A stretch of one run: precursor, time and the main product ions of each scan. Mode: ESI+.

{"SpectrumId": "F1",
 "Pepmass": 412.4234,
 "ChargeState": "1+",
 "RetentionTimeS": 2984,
 "peak_list": [[217.0854, 42], [218.0392, 56], [301.1436, 152], [394.4286, 1000], [395.4017, 112]]}

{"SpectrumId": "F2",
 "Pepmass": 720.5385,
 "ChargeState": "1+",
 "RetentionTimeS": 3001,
 "peak_list": [[183.9839, 1000], [185.0085, 234], [185.9686, 83], [362.2877, 48], [535.5942, 41], [702.7687, 58]]}

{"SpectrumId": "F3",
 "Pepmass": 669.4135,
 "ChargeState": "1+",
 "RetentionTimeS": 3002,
 "peak_list": [[383.4039, 48], [475.2900, 58], [491.7318, 62], [507.7927, 48], [523.5938, 55], [557.4789, 53], [609.4677, 115], [611.4651, 1000], [613.4756, 89], [633.7928, 66], [634.7393, 46], [640.5767, 41], [650.6966, 67], [651.7535, 502], [652.7542, 106]]}

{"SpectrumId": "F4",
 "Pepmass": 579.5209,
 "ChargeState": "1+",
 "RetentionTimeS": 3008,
 "peak_list": [[122.9659, 104], [135.0025, 94], [136.9969, 95], [151.0606, 98], [165.1740, 77], [239.1853, 505], [240.1715, 484], [247.1796, 196], [248.1844, 184], [265.1833, 942], [266.1970, 1000], [267.1829, 156], [321.2493, 297], [322.2440, 485], [323.2847, 165], [504.5380, 302], [505.5340, 85], [561.5375, 146]]}

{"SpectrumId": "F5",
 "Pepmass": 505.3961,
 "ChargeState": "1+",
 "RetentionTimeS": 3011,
 "peak_list": [[393.4219, 52], [445.3853, 63], [447.4898, 78], [449.3712, 54], [459.5303, 47], [487.5072, 1000], [488.4293, 214], [496.7370, 65], [497.4898, 55]]}

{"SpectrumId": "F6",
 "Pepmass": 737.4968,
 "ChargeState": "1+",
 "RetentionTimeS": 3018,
 "peak_list": [[184.0728, 1000], [185.0765, 127], [639.4384, 176]]}

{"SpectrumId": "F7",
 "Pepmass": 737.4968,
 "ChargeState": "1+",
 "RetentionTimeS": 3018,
 "peak_list": [[184.0074, 1000], [184.9489, 101], [639.5330, 725], [678.9625, 52], [679.6707, 308], [719.6733, 54]]}

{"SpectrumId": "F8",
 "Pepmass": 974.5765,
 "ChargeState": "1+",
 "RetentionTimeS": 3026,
 "peak_list": [[474.4061, 73], [607.6608, 83], [627.6115, 587], [689.4774, 88], [743.7247, 96], [748.6599, 407], [780.7234, 600], [788.6693, 167], [789.7081, 101], [806.6937, 159], [812.5087, 131], [887.2829, 95], [900.6611, 75], [915.9069, 213], [916.8558, 1000], [955.8238, 108], [956.7698, 414], [957.8249, 139]]}

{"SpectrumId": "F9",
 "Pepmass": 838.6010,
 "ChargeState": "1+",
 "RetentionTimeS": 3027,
 "peak_list": [[627.6989, 126], [651.7803, 88], [652.7009, 176], [653.6700, 1000], [780.7229, 44], [820.7751, 103]]}

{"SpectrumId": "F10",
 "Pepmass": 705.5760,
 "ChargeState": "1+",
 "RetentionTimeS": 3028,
 "peak_list": [[184.0728, 1000], [185.0764, 266], [186.0771, 109]]}

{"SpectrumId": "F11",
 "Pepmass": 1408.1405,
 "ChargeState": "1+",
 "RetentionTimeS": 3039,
 "peak_list": [[703.8577, 834], [704.7045, 1000], [705.6278, 209], [886.8577, 503], [887.7545, 688], [888.6703, 189]]}

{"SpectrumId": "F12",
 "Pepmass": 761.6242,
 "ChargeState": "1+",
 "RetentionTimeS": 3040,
 "peak_list": [[184.0091, 1000], [184.9690, 151], [576.6389, 147], [702.5784, 40], [703.6300, 83], [743.6945, 68]]}

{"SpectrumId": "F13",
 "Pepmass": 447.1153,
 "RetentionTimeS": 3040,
 "peak_list": [[147.0651, 95], [149.0232, 101], [149.0446, 229], [149.0618, 46], [151.0414, 95], [225.0448, 48], [326.9828, 61], [341.0172, 175], [342.0168, 172], [343.0146, 1000], [359.0278, 102], [360.0285, 113], [361.0252, 583], [431.0860, 62]]}

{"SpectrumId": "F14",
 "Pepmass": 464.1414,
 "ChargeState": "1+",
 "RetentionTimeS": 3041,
 "peak_list": [[147.0654, 92], [149.0443, 187], [151.0413, 73], [225.0416, 44], [341.0155, 181], [342.0169, 190], [343.0144, 1000], [359.0276, 110], [360.0302, 87], [361.0250, 605], [431.0848, 263]]}

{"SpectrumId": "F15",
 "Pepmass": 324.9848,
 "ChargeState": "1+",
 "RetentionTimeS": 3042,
 "peak_list": [[95.0538, 76], [121.1472, 103], [147.1282, 71], [153.1295, 60], [180.2084, 76], [213.0483, 68], [222.2651, 53], [235.2284, 71], [239.2190, 66], [253.2630, 55], [265.2415, 472], [267.2773, 153], [271.3360, 116], [283.3362, 183], [289.2669, 78], [306.2858, 176], [307.2444, 1000], [308.3760, 61]]}

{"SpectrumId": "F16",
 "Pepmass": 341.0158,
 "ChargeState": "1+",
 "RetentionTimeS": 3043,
 "peak_list": [[95.0852, 56], [97.1140, 58], [267.3080, 75], [285.2971, 139], [323.2304, 42], [325.0282, 1000]]}

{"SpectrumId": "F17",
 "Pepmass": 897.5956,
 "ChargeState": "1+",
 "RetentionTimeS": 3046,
 "peak_list": [[628.7582, 140], [637.6260, 373], [690.9532, 127], [703.7177, 1000], [711.7221, 142], [712.7830, 894], [714.6652, 108], [716.5706, 121], [721.9978, 125], [759.0464, 203], [811.6172, 113], [815.8511, 179], [838.0441, 294], [839.7886, 315], [851.6302, 143], [879.7289, 344], [880.6282, 279], [889.2432, 183]]}

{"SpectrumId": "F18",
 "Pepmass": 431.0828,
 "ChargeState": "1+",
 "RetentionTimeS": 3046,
 "peak_list": [[341.0529, 170], [342.0532, 182], [343.0346, 1000], [361.0286, 166]]}

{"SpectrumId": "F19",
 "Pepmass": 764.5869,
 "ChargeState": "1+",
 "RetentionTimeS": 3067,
 "peak_list": [[184.0008, 67], [577.5866, 68], [578.6627, 94], [579.6286, 406], [623.6026, 155], [666.4881, 84], [706.6108, 1000]]}

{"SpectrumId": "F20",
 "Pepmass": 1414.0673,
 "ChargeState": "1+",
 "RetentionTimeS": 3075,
 "peak_list": [[706.6923, 838], [707.5645, 1000], [708.5244, 189], [720.6528, 132], [721.6318, 144], [889.6393, 47], [890.6877, 64], [1354.0184, 42]]}

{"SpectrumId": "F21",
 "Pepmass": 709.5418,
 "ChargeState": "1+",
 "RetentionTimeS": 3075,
 "peak_list": [[184.0728, 1000], [185.0764, 333], [186.0772, 252]]}

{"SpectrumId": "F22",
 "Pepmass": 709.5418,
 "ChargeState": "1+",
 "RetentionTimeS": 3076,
 "peak_list": [[184.0196, 1000], [185.0034, 351], [185.9939, 210]]}

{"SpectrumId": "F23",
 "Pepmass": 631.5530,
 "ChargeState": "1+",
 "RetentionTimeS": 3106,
 "peak_list": [[145.0229, 104], [161.0498, 102], [163.0793, 159], [175.0762, 103], [189.1113, 101], [201.0824, 94], [267.2527, 187], [268.2395, 153], [271.2277, 151], [272.2283, 158], [289.2301, 234], [290.2610, 202], [342.3611, 125], [345.3214, 675], [346.3019, 1000], [347.3235, 170], [556.6053, 176], [574.6624, 94]]}

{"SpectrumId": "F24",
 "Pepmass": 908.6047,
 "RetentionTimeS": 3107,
 "peak_list": [[283.0443, 50], [359.3986, 74], [364.3420, 188], [548.4407, 70], [581.6854, 54], [629.7499, 155], [630.7277, 49], [649.6576, 323], [722.0047, 100], [722.6636, 1000], [723.7361, 59], [738.6161, 54], [890.8566, 99]]}

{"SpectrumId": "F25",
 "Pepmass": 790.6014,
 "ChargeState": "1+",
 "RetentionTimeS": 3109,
 "peak_list": [[183.9659, 121], [604.5929, 49], [605.6070, 301], [649.6152, 198], [732.5945, 1000]]}

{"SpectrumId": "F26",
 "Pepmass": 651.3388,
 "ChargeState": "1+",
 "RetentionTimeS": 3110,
 "peak_list": [[277.2717, 137], [295.2751, 1000], [322.0175, 547], [341.3284, 71], [632.5471, 41], [633.7828, 316], [634.4073, 850]]}

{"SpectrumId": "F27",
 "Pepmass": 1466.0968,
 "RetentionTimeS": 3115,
 "peak_list": [[732.6784, 635], [733.6577, 1000], [734.5883, 510], [746.6213, 88], [747.6409, 138], [748.6163, 76], [916.6782, 64], [917.7539, 47], [1407.0673, 54]]}

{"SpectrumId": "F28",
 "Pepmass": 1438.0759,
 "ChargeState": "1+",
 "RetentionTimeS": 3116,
 "peak_list": [[706.6079, 976], [720.6276, 138], [732.6199, 1000], [746.6353, 156], [889.6904, 58], [915.6244, 71], [1379.0790, 50]]}

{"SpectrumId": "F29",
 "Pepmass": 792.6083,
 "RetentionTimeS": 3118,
 "peak_list": [[146.9815, 110], [184.0727, 1000], [185.0765, 94], [587.5030, 48], [609.4831, 198], [651.5261, 46], [733.4748, 87]]}

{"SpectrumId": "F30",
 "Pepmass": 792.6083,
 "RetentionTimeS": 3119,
 "peak_list": [[184.0344, 105], [607.6649, 75], [609.6568, 78], [651.6525, 78], [733.5869, 423], [734.6445, 1000], [754.6191, 50]]}

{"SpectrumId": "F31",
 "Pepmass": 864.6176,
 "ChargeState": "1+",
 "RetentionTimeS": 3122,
 "peak_list": [[522.7087, 59], [540.5546, 736], [653.6330, 244], [679.5933, 498], [702.3057, 54], [763.6664, 58], [805.4566, 94], [806.7062, 1000], [846.7418, 167], [847.7385, 41]]}

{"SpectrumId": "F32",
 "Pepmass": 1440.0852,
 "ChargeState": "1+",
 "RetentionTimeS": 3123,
 "peak_list": [[706.6510, 750], [707.6456, 850], [708.6478, 158], [720.6845, 118], [721.6724, 126], [732.6650, 791], [733.6631, 1000], [734.6663, 203], [746.6366, 113], [747.6917, 158], [889.6637, 42], [890.7268, 70], [915.7692, 42], [916.7739, 63], [1380.1552, 65]]}

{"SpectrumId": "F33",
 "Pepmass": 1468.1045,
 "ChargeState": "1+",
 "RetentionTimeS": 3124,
 "peak_list": [[124.9995, 68], [184.0728, 1000], [185.0765, 217], [186.0772, 123]]}

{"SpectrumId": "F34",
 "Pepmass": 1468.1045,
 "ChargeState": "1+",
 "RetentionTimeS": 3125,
 "peak_list": [[732.7040, 259], [733.6814, 677], [734.6682, 1000], [735.6631, 708], [736.6747, 232], [747.7162, 103], [748.6655, 120], [749.6846, 110], [750.7684, 44], [917.7299, 62], [918.7750, 49], [1409.1196, 79]]}

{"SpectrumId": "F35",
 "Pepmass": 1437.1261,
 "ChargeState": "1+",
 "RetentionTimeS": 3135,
 "peak_list": [[705.6656, 661], [732.6451, 1000], [746.6587, 91], [915.0791, 68], [915.7148, 915], [916.6864, 42]]}

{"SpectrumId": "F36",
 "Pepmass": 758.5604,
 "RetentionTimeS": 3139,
 "peak_list": [[184.0417, 1000], [698.6103, 104], [699.6083, 106]]}

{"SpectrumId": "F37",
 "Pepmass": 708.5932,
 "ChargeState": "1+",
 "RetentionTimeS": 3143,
 "peak_list": [[184.0729, 1000], [185.0764, 341], [186.0773, 236]]}

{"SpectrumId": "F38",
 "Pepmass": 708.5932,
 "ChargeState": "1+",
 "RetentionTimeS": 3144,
 "peak_list": [[184.0002, 1000], [185.0047, 335], [186.0031, 193], [690.7103, 43]]}

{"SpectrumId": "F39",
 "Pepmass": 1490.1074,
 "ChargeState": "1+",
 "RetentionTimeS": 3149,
 "peak_list": [[732.6554, 918], [746.7022, 144], [758.6763, 1000], [772.6874, 136], [915.6737, 54], [941.7271, 52], [1431.1689, 57]]}

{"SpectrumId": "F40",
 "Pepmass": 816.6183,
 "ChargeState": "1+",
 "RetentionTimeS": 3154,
 "peak_list": [[184.0178, 128], [629.6970, 91], [630.6699, 143], [631.6729, 1000], [633.6037, 78], [718.6352, 149], [757.6207, 419], [758.6835, 240], [798.7650, 40], [799.7810, 72]]}

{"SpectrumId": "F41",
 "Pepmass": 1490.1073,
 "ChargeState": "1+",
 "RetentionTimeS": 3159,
 "peak_list": [[732.6448, 611], [733.6619, 908], [734.6493, 477], [746.6267, 88], [747.6301, 123], [748.6450, 78], [758.6714, 620], [759.6558, 1000], [760.6311, 584], [772.6698, 75], [773.6901, 154], [774.6969, 89], [916.7123, 57], [942.7163, 52], [943.7863, 48], [1433.1360, 97]]}

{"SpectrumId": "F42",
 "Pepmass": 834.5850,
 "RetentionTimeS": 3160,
 "peak_list": [[183.9851, 1000], [184.9840, 238], [185.9716, 71], [649.5913, 161], [747.6661, 51]]}

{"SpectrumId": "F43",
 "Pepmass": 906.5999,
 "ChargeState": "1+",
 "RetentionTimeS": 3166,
 "peak_list": [[308.1239, 120], [429.1381, 95], [478.4601, 180], [526.3672, 463], [528.4294, 70], [560.4498, 89], [579.5065, 58], [590.4371, 82], [650.2728, 609], [651.2485, 88], [783.7139, 60], [787.1833, 64], [846.5397, 1000], [847.6802, 192], [848.9608, 72], [888.2444, 124], [888.8629, 230], [889.8293, 65]]}

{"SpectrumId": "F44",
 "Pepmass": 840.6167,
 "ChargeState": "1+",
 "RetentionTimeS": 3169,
 "peak_list": [[653.6752, 95], [654.6889, 144], [655.6579, 1000], [782.6555, 812], [822.7426, 43]]}

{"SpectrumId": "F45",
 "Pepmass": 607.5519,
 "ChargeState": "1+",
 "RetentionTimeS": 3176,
 "peak_list": [[135.0000, 102], [137.0343, 79], [149.0475, 72], [151.1576, 97], [247.2196, 179], [248.2041, 187], [249.2138, 114], [250.2212, 77], [265.2163, 1000], [266.2045, 969], [267.2007, 477], [268.2286, 365], [321.3067, 195], [322.3065, 279], [323.2909, 78], [532.6018, 256], [533.5701, 110], [550.6578, 72]]}

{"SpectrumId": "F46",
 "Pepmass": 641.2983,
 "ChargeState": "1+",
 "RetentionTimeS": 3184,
 "peak_list": [[249.2292, 51], [267.2143, 711], [340.0142, 291], [624.2266, 1000]]}

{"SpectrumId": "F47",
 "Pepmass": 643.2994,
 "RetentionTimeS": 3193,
 "peak_list": [[267.3097, 278], [268.2484, 105], [269.2490, 116], [340.0068, 86], [341.0282, 50], [342.0398, 143], [624.8882, 55], [626.2372, 1000]]}

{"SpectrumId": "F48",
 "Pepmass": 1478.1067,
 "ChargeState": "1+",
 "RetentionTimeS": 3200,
 "peak_list": [[720.6356, 935], [721.6497, 783], [734.6958, 146], [735.6520, 115], [758.6404, 1000], [759.6605, 961], [772.6670, 140], [773.6802, 124], [903.7407, 47], [904.7053, 55], [941.7097, 43], [942.7115, 72], [1420.1091, 87]]}

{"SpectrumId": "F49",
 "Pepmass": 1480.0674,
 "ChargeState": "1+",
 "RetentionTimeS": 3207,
 "peak_list": [[720.6597, 358], [721.6500, 922], [722.6992, 625], [723.6949, 219], [733.6803, 58], [734.7025, 126], [735.9058, 143], [736.7198, 100], [758.7019, 328], [759.6808, 770], [760.7209, 1000], [761.6880, 459], [773.7615, 86], [774.7520, 129], [775.6885, 62], [904.6720, 59], [905.7971, 54], [943.6843, 119]]}

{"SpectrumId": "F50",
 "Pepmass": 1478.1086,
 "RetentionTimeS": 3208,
 "peak_list": [[720.6520, 890], [734.6790, 136], [758.6348, 1000], [772.6661, 165], [903.7537, 50], [941.7423, 53], [1419.1765, 61]]}

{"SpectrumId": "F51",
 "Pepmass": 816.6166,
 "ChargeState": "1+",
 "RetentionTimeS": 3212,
 "peak_list": [[184.0727, 1000], [605.5477, 181], [631.5586, 61], [718.4819, 109], [757.5038, 51]]}

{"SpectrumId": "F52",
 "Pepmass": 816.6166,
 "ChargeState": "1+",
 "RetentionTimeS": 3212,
 "peak_list": [[183.9742, 96], [605.6628, 843], [617.7512, 66], [629.6282, 61], [630.7083, 96], [631.7002, 1000], [675.7273, 46], [718.6417, 149], [756.7310, 67], [757.6692, 280], [758.6998, 370]]}

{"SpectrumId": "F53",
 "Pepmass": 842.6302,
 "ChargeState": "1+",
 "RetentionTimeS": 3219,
 "peak_list": [[184.0243, 296], [655.7027, 132], [656.7291, 132], [657.7155, 1000], [783.6419, 157], [784.6920, 329], [824.8309, 82]]}

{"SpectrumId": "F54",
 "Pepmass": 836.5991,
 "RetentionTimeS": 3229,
 "peak_list": [[183.9810, 1000], [184.9648, 225], [185.9903, 75], [651.6467, 771], [749.4816, 86]]}

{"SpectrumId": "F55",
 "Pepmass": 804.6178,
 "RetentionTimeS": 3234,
 "peak_list": [[184.0391, 47], [605.6664, 1000], [621.6157, 72], [744.7629, 52], [745.6385, 478], [746.6877, 512]]}

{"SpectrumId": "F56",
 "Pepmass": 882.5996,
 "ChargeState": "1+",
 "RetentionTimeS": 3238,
 "peak_list": [[124.9996, 68], [137.1419, 55], [142.9408, 57], [167.0700, 60], [184.0728, 1000], [187.8741, 57], [255.2313, 278], [256.2350, 223], [257.2379, 63], [283.2604, 195], [284.2661, 171], [443.2513, 53], [465.2355, 56], [502.3267, 136], [504.3462, 137], [511.2167, 172], [795.4943, 150], [798.9241, 57]]}

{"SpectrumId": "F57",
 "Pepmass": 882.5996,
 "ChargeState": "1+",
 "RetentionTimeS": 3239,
 "peak_list": [[184.0417, 80], [255.2972, 97], [283.3329, 167], [284.2870, 98], [478.3829, 77], [502.3793, 310], [504.3580, 109], [600.3765, 240], [626.3901, 156], [683.6903, 82], [781.5725, 100], [795.6698, 537], [822.6552, 1000], [823.7371, 301], [824.6938, 74], [846.4388, 97], [847.8289, 105], [864.9182, 288]]}

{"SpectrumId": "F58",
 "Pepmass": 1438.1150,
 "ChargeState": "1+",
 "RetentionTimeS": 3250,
 "peak_list": [[690.6191, 47], [691.8015, 87], [692.6457, 1000], [706.6630, 118], [746.6507, 744], [747.6542, 68], [760.6691, 162], [929.7451, 110], [1379.1184, 50]]}

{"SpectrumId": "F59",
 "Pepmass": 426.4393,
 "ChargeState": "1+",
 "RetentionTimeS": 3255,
 "peak_list": [[170.1259, 97], [259.2968, 221], [286.2856, 78], [296.3391, 100], [307.2863, 45], [309.2117, 75], [338.3584, 78], [366.2461, 137], [367.6706, 71], [369.3596, 46], [381.1842, 49], [390.3137, 122], [394.3682, 81], [396.3759, 50], [398.4834, 80], [408.4575, 1000], [409.4286, 583], [410.4955, 53]]}

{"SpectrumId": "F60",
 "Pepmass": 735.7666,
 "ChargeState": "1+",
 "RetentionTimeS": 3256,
 "peak_list": [[119.0850, 41], [184.0728, 351], [185.0766, 64], [252.2681, 44], [350.2446, 72], [361.2730, 159], [368.3875, 1000], [369.3907, 965], [376.2601, 81], [387.2883, 391]]}

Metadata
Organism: Homo sapiens
Instrument: LTQ Orbitrap Velos
Preparation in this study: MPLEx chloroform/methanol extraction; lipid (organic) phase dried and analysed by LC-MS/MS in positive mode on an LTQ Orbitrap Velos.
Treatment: MERS-CoV delta16 mutant infection
Material: Calu-3 2B4 cells
Method: lipidomics, positive mode
Time: 7 hours
Title: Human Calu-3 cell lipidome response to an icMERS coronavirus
